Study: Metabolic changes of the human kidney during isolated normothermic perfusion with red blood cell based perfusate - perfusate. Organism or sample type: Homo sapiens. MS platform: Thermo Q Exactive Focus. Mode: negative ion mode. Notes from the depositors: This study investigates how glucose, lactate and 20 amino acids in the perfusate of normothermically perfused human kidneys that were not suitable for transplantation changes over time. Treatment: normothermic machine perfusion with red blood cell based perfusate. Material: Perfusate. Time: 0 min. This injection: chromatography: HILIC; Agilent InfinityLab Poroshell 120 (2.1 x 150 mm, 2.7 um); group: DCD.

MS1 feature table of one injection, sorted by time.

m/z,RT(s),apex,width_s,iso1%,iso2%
125.900,1232,3.1e4,10,-,-
304.078,1233,5.3e4,97,-,-
96.977,1234,1.5e5,2,-,-
125.900,1235,3.5e4,8,-,-
96.977,1236,1.4e5,2,-,-
76.970,1237,1.3e5,6,-,-
96.977,1239,1.5e5,8,-,-
76.970,1241,1.3e5,2,-,-
95.980,1243,2.5e5,290,-,-
577.136,1243,3.5e4,123,-,-
125.900,1243,3.0e4,4,-,-
76.970,1244,1.5e5,6,-,-
210.931,1245,1.2e5,135,-,-
119.000,1245,3.2e4,11,-,-
125.900,1246,3.5e4,3,-,-
125.900,1248,3.0e4,3,-,-
96.977,1249,1.5e5,6,-,-
130.087,1249,6.0e4,351,-,-
556.156,1250,6.3e4,156,-,-
76.970,1251,1.6e5,7,-,-
140.986,1254,5.0e4,13,-,-
125.900,1254,3.2e4,7,-,-
76.970,1255,1.4e5,4,-,-
96.977,1256,1.5e5,8,-,-
140.986,1260,4.3e4,4,-,-
125.900,1260,3.2e4,13,-,-
96.977,1262,1.4e5,2,-,-
96.977,1264,1.4e5,3,-,-
96.985,1264,4.1e4,245,-,-
144.975,1265,7.0e4,249,-,-
237.871,1267,3.3e4,166,-,-
370.061,1268,1.5e5,209,-,-
162.893,1268,3.7e4,236,-,-
76.970,1268,1.5e5,20,-,-
96.977,1269,1.5e5,7,-,-
125.900,1271,3.3e4,7,-,-
96.977,1275,1.5e5,4,-,-
125.900,1275,3.3e4,8,-,-
234.872,1276,3.2e4,144,-,-
308.060,1276,1.2e5,196,-,-
240.871,1276,4.8e4,165,-,-
96.977,1279,1.5e5,12,-,-
140.986,1280,5.0e4,32,-,-
153.992,1281,3.8e4,236,-,-
238.870,1281,3.6e4,145,-,-
188.965,1281,3.5e4,189,-,-
76.970,1285,1.4e5,2,-,-
206.163,1286,2.9e4,129,-,-
96.977,1288,1.4e5,2,-,-
143.915,1289,8.7e4,221,-,-
98.967,1290,6.9e4,173,-,-
96.977,1290,1.3e5,2,-,-
96.977,1293,1.3e5,3,-,-
76.970,1294,1.5e5,29,-,-
171.139,1294,1.1e5,651,-,-
140.986,1294,4.6e4,6,-,-
96.977,1296,1.3e5,2,-,-
96.977,1299,1.4e5,2,-,-
96.977,1307,1.3e5,2,-,-
96.977,1311,1.3e5,4,-,-
174.956,1317,4.8e4,6,-,-
140.986,1319,4.4e4,22,-,-
76.970,1319,1.3e5,67,-,-
96.977,1319,1.3e5,7,-,-
174.956,1320,4.4e4,9,-,-
163.008,1320,3.3e4,139,-,-
468.030,1321,5.6e4,112,-,-
336.898,1321,5.9e4,149,-,-
96.977,1326,1.3e5,9,-,-
161.072,1328,3.3e4,377,-,-
140.986,1330,4.6e4,19,-,-
174.956,1330,3.2e4,11,-,-
96.977,1331,1.2e5,4,-,-
169.834,1334,8.3e4,107,-,-
316.890,1337,4.7e4,138,-,-
123.022,1337,3.7e4,48,-,-
96.977,1337,1.2e5,6,-,-
171.831,1337,4.3e4,103,-,-
96.977,1343,1.2e5,9,-,-
148.096,1343,8.2e4,138,-,-
130.957,1343,3.0e4,140,-,-
96.986,1344,7.7e4,158,-,-
167.837,1344,7.4e4,104,-,-
311.168,1344,7.3e4,135,-,-
257.240,1344,3.9e4,123,-,-
215.138,1344,3.5e4,161,-,-
118.927,1346,7.2e4,153,-,-
339.200,1346,4.7e4,124,-,-
344.037,1346,3.2e4,45,-,-
140.986,1348,4.2e4,8,-,-
322.055,1350,1.5e5,159,-,-
183.097,1350,7.0e4,104,-,-
178.963,1350,3.4e4,104,-,-
117.929,1351,2.6e5,243,-,-
214.071,1351,2.1e5,216,-,-
187.107,1351,1.9e5,179,-,-
205.160,1351,1.8e5,168,-,-
176.983,1351,8.8e4,242,-,-
404.014,1351,6.0e4,135,-,-
140.986,1351,4.0e4,5,-,-
339.927,1351,3.8e4,71,-,-
118.005,1351,3.8e4,168,-,-
150.075,1351,3.4e4,98,-,-
160.954,1352,7.2e4,136,-,-
114.934,1352,9.8e4,180,-,-
96.977,1353,1.1e5,8,-,-
111.020,1353,1.0e5,195,-,-
216.880,1353,2.9e4,116,-,-
248.973,1353,2.3e5,176,-,-
84.009,1353,1.1e5,158,-,-
270.088,1353,7.2e4,161,-,-
281.248,1354,1.6e5,124,-,-
189.140,1354,8.7e4,135,-,-
258.921,1354,4.0e4,107,-,-
209.130,1354,3.9e4,95,-,-
257.939,1355,4.3e4,155,-,-
349.074,1356,1.9e5,141,-,-
325.184,1356,7.5e4,152,-,-
324.052,1356,6.2e4,128,-,-
201.122,1357,6.6e4,169,-,-
125.900,1357,3.0e4,11,-,-
276.931,1357,1.2e5,126,-,-
140.986,1357,4.6e4,22,-,-
194.856,1359,4.2e4,109,-,-
125.900,1359,2.9e4,13,-,-
134.973,1359,8.5e4,154,-,-
298.913,1359,3.4e4,84,-,-
123.056,1360,2.2e5,133,-,-
96.977,1361,1.2e5,7,-,-
123.989,1362,6.8e4,230,-,-
210.088,1364,1.3e5,115,-,-
275.935,1364,3.8e4,94,-,-
175.124,1364,5.7e4,125,-,-
141.067,1364,3.0e4,98,-,-
86.000,1365,8.3e4,123,-,-
136.891,1365,2.6e5,102,-,-
206.942,1365,2.5e5,157,-,-
269.248,1365,6.2e4,123,-,-
180.078,1365,4.2e4,128,-,-
282.252,1365,3.4e4,103,-,-
158.956,1366,7.4e4,124,-,-
371.055,1366,3.2e4,65,-,-
96.977,1367,1.1e5,6,-,-
131.061,1368,3.8e4,115,-,-
194.939,1368,3.2e4,98,-,-
253.217,1369,1.1e5,135,-,-
319.152,1369,3.9e4,98,-,-
119.061,1369,6.7e4,133,-,-
214.859,1369,3.0e4,59,-,-
161.108,1370,8.9e4,131,-,-
136.863,1370,3.5e4,114,-,-
216.854,1370,2.6e5,71,-,-
241.217,1370,1.1e5,136,-,-
194.093,1370,4.2e4,117,-,-
228.205,1370,3.3e4,102,-,-
134.080,1370,3.1e4,129,-,-
150.112,1371,3.2e4,95,-,-
333.131,1371,3.1e4,62,-,-
96.977,1371,1.1e5,7,-,-
172.088,1372,9.4e4,157,-,-
243.899,1372,9.3e4,104,-,-
134.865,1372,8.5e4,120,-,-
164.091,1372,4.2e4,109,-,-
135.895,1372,9.6e4,95,-,-
293.176,1372,3.4e4,123,-,-
101.061,1373,1.0e5,197,-,-
214.135,1374,2.6e5,176,-,-
221.104,1374,1.6e5,123,-,-
81.046,1374,1.1e5,116,10,-
217.854,1374,5.9e4,71,-,-
235.120,1374,4.7e4,110,-,-
132.868,1374,1.6e5,132,-,-
151.051,1374,1.6e5,150,-,-
357.937,1374,4.6e4,54,-,-
196.853,1374,4.1e4,102,-,-
192.078,1374,4.0e4,97,-,-
248.080,1374,3.6e4,24,-,-
145.077,1374,1.0e5,143,-,-
213.186,1374,2.9e4,197,-,-
214.047,1375,4.5e4,158,-,-
132.900,1375,5.3e4,86,-,-
135.093,1376,9.2e4,107,-,-
146.025,1376,5.8e4,144,-,-
137.072,1376,5.0e4,115,-,-
129.092,1377,6.8e4,272,-,-
116.010,1378,5.4e4,110,-,-
161.913,1378,1.0e5,97,-,-
160.935,1379,3.9e4,63,-,-
101.981,1379,3.3e4,64,-,-
146.966,1379,2.6e5,55,-,-
227.202,1379,1.9e5,160,-,-
198.954,1379,6.6e4,136,-,-
159.075,1379,5.7e4,142,-,-
140.986,1379,4.2e4,3,-,-
125.900,1379,3.1e4,10,-,-
297.153,1379,3.1e4,116,-,-
245.895,1380,4.0e4,65,-,-
126.905,1380,3.9e4,114,-,-
96.977,1380,1.1e5,4,-,-
322.055,1402,1.3e5,27,-,-
324.052,1402,4.7e4,28,-,-
96.977,1403,4.9e4,3,-,-
232.924,1407,1.2e5,2,-,-
272.883,1407,7.0e4,15,-,-
154.947,1407,6.2e4,4,-,-
173.957,1407,6.1e4,12,-,-
364.056,1407,5.5e4,6,13,10
174.954,1407,3.5e4,3,-,-
232.979,1407,3.3e4,2,-,-
133.066,1408,1.3e5,13,10,-
123.902,1408,4.0e4,15,-,-
147.946,1408,3.1e4,15,-,-
160.935,1408,6.1e4,13,-,-
158.939,1408,5.3e4,14,-,-
316.890,1408,4.2e4,14,-,-
114.936,1408,4.2e4,8,-,-
221.874,1408,3.4e4,13,-,-
114.934,1409,1.7e5,13,-,-
96.977,1409,6.9e4,15,-,-
81.046,1409,6.4e4,26,9,-
217.854,1409,1.8e5,12,6,3
214.859,1409,7.0e4,13,-,-
394.867,1409,3.1e4,14,-,-
404.014,1410,1.4e5,13,-,-
294.831,1410,1.4e5,12,28,9
135.093,1410,5.7e4,23,-,-
218.852,1410,4.5e4,12,-,-
316.779,1410,3.5e4,8,33,-
118.927,1410,1.1e5,13,-,-
405.015,1411,3.2e4,13,-,-
195.906,1416,1.1e5,15,-,-
219.175,1416,1.8e5,30,16,-
123.056,1417,7.0e4,17,-,-
152.035,1417,6.1e4,17,-,-
106.041,1417,4.5e4,11,-,-
397.108,1417,4.3e4,3,30,-
149.061,1417,3.6e4,3,-,-
305.082,1417,2.0e5,3,20,8
149.108,1417,2.0e5,28,-,-
151.040,1417,1.7e5,3,8,-
229.050,1417,1.3e5,3,13,-
187.051,1417,1.1e5,30,-,-
137.024,1417,1.1e5,3,-,-
135.895,1417,1.1e5,12,-,-
109.041,1417,1.1e5,14,7,-
83.025,1417,9.0e4,12,-,-
87.045,1417,8.3e4,15,-,-
138.013,1417,8.3e4,18,-,-
76.970,1417,8.1e4,33,-,-
132.900,1417,6.3e4,12,-,-
86.025,1417,6.1e4,3,-,-
197.061,1417,6.0e4,3,-,-
357.937,1417,5.4e4,15,17,-
289.087,1417,4.5e4,3,-,-
138.019,1417,4.2e4,13,-,-
123.989,1417,4.1e4,5,-,-
118.030,1417,4.1e4,3,-,-
339.927,1417,3.8e4,15,-,-
101.981,1417,3.7e4,14,-,-
381.113,1417,3.7e4,3,28,-
227.071,1417,3.5e4,3,-,-
243.066,1417,3.5e4,3,-,-
136.040,1417,3.1e4,3,-,-
137.892,1417,3.0e4,12,-,-
86.000,1418,1.5e5,5,-,-
162.914,1418,1.3e5,2,10,-
201.906,1418,1.2e5,4,-,-
257.939,1418,8.9e4,4,-,-
115.921,1418,7.3e4,4,-,-
434.052,1418,4.5e4,5,-,-
247.990,1418,3.3e4,14,-,-
124.984,1419,1.7e5,4,-,-
243.899,1419,1.0e5,4,-,-
284.958,1419,9.6e4,3,-,-
244.897,1419,5.6e4,3,-,-
281.983,1419,5.2e4,4,-,-
159.919,1419,5.1e4,4,-,-
232.924,1419,5.1e4,2,-,-
248.894,1419,4.8e4,3,-,-
245.895,1419,3.8e4,4,-,-
163.912,1419,3.2e4,4,-,-
166.014,1419,3.2e4,4,-,-
248.973,1423,1.4e5,2,-,-
155.002,1423,9.9e4,2,-,-
146.966,1423,5.5e4,2,-,-
248.894,1423,3.7e4,2,-,-
212.075,1430,1.7e5,2,9,4
248.973,1430,1.4e5,2,-,-
243.899,1430,1.2e5,2,-,-
155.002,1430,1.0e5,2,2,-
146.966,1430,6.0e4,2,-,-
255.233,1430,5.5e4,2,19,-
349.074,1430,5.2e4,2,9,8
248.893,1430,4.6e4,2,-,-
245.895,1430,4.4e4,2,-,-
346.099,1430,4.3e4,2,13,6
244.897,1430,3.5e4,2,-,-
283.264,1430,3.3e4,2,19,-
161.913,1430,3.0e4,2,-,-
243.899,1432,2.0e5,2,-,-
248.973,1432,1.4e5,2,-,-
155.002,1432,1.1e5,4,2,4
245.895,1432,7.6e4,2,-,-
244.897,1432,5.7e4,2,-,-
248.973,1447,1.2e5,2,-,-
243.899,1450,2.8e5,2,-,-
248.973,1450,2.7e5,2,-,-
212.075,1450,1.4e5,2,10,4
245.895,1450,1.0e5,2,-,-
244.897,1450,7.9e4,2,-,-
155.002,1450,7.5e4,2,-,-
255.233,1450,4.5e4,2,17,-
146.966,1450,4.1e4,2,-,-
349.074,1450,4.0e4,2,10,5
